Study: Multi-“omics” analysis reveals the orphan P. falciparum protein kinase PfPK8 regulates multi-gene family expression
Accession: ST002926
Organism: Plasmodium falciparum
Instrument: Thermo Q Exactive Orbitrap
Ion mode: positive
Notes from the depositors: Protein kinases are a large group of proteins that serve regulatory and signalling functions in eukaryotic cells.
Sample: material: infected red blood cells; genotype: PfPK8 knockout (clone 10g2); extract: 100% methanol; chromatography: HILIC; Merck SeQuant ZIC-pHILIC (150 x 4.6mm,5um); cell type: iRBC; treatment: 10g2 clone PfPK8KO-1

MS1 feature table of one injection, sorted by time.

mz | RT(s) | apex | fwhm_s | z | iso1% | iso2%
610.540 | 482 | 1.5e5 | 17 | - | - | -
883.609 | 482 | 1.4e5 | 8 | - | - | -
294.206 | 482 | 1.3e5 | 6 | - | - | -
196.133 | 482 | 1.3e5 | 12 | - | - | -
872.769 | 482 | 1.3e5 | 10 | - | - | -
114.091 | 482 | 1.3e5 | 7 | - | - | -
263.096 | 483 | 2.0e5 | 10 | - | - | -
304.176 | 483 | 1.7e5 | 53 | - | - | -
749.584 | 483 | 1.2e5 | 20 | - | - | -
332.121 | 486 | 2.8e5 | 27 | - | - | -
874.783 | 486 | 2.1e5 | 18 | - | - | -
155.107 | 486 | 1.3e5 | 16 | - | - | -
283.140 | 486 | 1.3e5 | 16 | - | - | -
470.337 | 486 | 1.2e5 | 11 | - | - | -
454.849 | 487 | 1.6e5 | 7 | - | - | -
235.913 | 487 | 1.4e5 | 5 | - | - | -
538.250 | 487 | 1.4e5 | 15 | - | - | -
876.799 | 487 | 1.3e5 | 22 | - | - | -
90.409 | 487 | 1.3e5 | 4 | - | - | -
300.277 | 488 | 3.3e5 | 18 | - | - | -
743.540 | 488 | 1.2e5 | 11 | - | - | -
766.537 | 489 | 1.4e5 | 12 | - | - | -
233.915 | 489 | 1.4e5 | 17 | - | - | -
340.216 | 490 | 4.2e5 | 5 | 2 | 37 | -
882.606 | 490 | 2.4e5 | 54 | - | - | -
311.143 | 490 | 2.1e5 | 31 | - | - | -
453.276 | 490 | 1.9e5 | 6 | - | - | -
837.680 | 490 | 1.2e5 | 27 | - | - | -
447.187 | 491 | 1.2e5 | 7 | - | - | -
740.521 | 492 | 1.8e5 | 37 | - | - | -
531.255 | 493 | 5.0e5 | 29 | - | - | -
152.071 | 493 | 2.8e5 | 12 | - | - | -
403.197 | 494 | 7.1e5 | 37 | - | - | -
334.173 | 494 | 2.2e5 | 6 | - | - | -
371.203 | 494 | 1.4e5 | 10 | - | - | -
439.181 | 495 | 2.3e5 | 42 | - | - | -
262.118 | 495 | 2.0e5 | 24 | - | - | -
575.246 | 495 | 1.7e5 | 26 | - | - | -
260.161 | 495 | 1.6e5 | 35 | - | - | -
348.775 | 495 | 1.5e5 | 6 | - | - | -
90.633 | 495 | 1.2e5 | 14 | - | - | -
532.259 | 496 | 1.6e5 | 27 | - | - | -
134.027 | 497 | 9.0e5 | 33 | - | - | -
340.225 | 497 | 3.2e5 | 5 | - | - | -
634.541 | 497 | 1.5e5 | 6 | - | - | -
153.091 | 497 | 1.3e5 | 14 | - | - | -
812.541 | 497 | 1.2e5 | 47 | - | - | -
251.070 | 498 | 2.4e5 | 37 | - | - | -
315.284 | 498 | 1.3e5 | 10 | - | - | -
136.022 | 498 | 1.2e5 | 7 | - | - | -
340.328 | 498 | 1.2e5 | 7 | - | - | -
87.624 | 498 | 1.2e5 | 9 | - | - | -
100.112 | 499 | 1.7e5 | 24 | - | - | -
186.136 | 499 | 1.3e5 | 14 | - | - | -
667.342 | 503 | 2.8e5 | 27 | 1 | 36 | -
385.191 | 503 | 1.4e5 | 44 | - | - | -
148.043 | 503 | 2.1e5 | 26 | - | - | -
340.316 | 503 | 1.9e5 | 5 | - | - | -
141.091 | 503 | 1.5e5 | 15 | - | - | -
340.216 | 504 | 5.5e5 | 11 | 2 | 38 | -
239.080 | 504 | 2.8e5 | 7 | - | - | -
453.277 | 504 | 2.3e5 | 9 | - | - | -
212.112 | 504 | 1.9e5 | 12 | - | - | -
212.073 | 504 | 1.3e5 | 4 | - | - | -
218.139 | 504 | 1.3e5 | 9 | - | - | -
339.753 | 504 | 1.2e5 | 13 | - | - | -
257.150 | 507 | 1.4e5 | 9 | - | - | -
100.076 | 508 | 8.7e5 | 41 | - | - | -
265.180 | 508 | 1.6e5 | 50 | - | - | -
440.250 | 508 | 7.2e5 | 80 | - | - | -
279.159 | 508 | 4.1e5 | 83 | - | - | -
384.188 | 509 | 6.0e5 | 65 | - | - | -
234.077 | 509 | 1.5e5 | 27 | - | - | -
246.145 | 510 | 2.1e5 | 58 | - | - | -
239.085 | 511 | 2.6e5 | 6 | - | - | -
187.126 | 511 | 1.6e5 | 24 | - | - | -
340.203 | 511 | 1.5e5 | 6 | - | - | -
419.203 | 513 | 1.9e5 | 38 | - | - | -
426.235 | 513 | 1.4e5 | 19 | - | - | -
144.982 | 514 | 9.8e5 | 105 | - | - | -
220.118 | 515 | 4.5e5 | 35 | - | - | -
457.233 | 515 | 3.0e5 | 28 | 1 | 35 | -
123.080 | 515 | 1.8e5 | 45 | - | - | -
299.044 | 515 | 1.4e5 | 7 | - | - | -
170.092 | 515 | 1.3e5 | 9 | - | - | -
272.197 | 515 | 1.3e5 | 6 | - | - | -
303.153 | 516 | 6.5e5 | 35 | - | - | -
276.196 | 516 | 2.2e5 | 33 | - | - | -
497.337 | 516 | 1.4e5 | 4 | - | - | -
302.565 | 516 | 1.4e5 | 5 | - | - | -
418.201 | 517 | 8.4e5 | 71 | - | - | -
100.076 | 517 | 7.8e5 | 5 | - | - | -
187.144 | 517 | 1.4e5 | 13 | - | - | -
340.315 | 517 | 1.2e5 | 7 | - | - | -
340.805 | 518 | 2.3e5 | 17 | 2 | 21 | -
441.253 | 518 | 1.9e5 | 44 | - | - | -
200.098 | 519 | 2.2e5 | 11 | - | - | -
283.070 | 519 | 2.0e5 | 16 | - | - | -
261.144 | 519 | 1.9e5 | 23 | - | - | -
239.007 | 519 | 1.2e5 | 7 | - | - | -
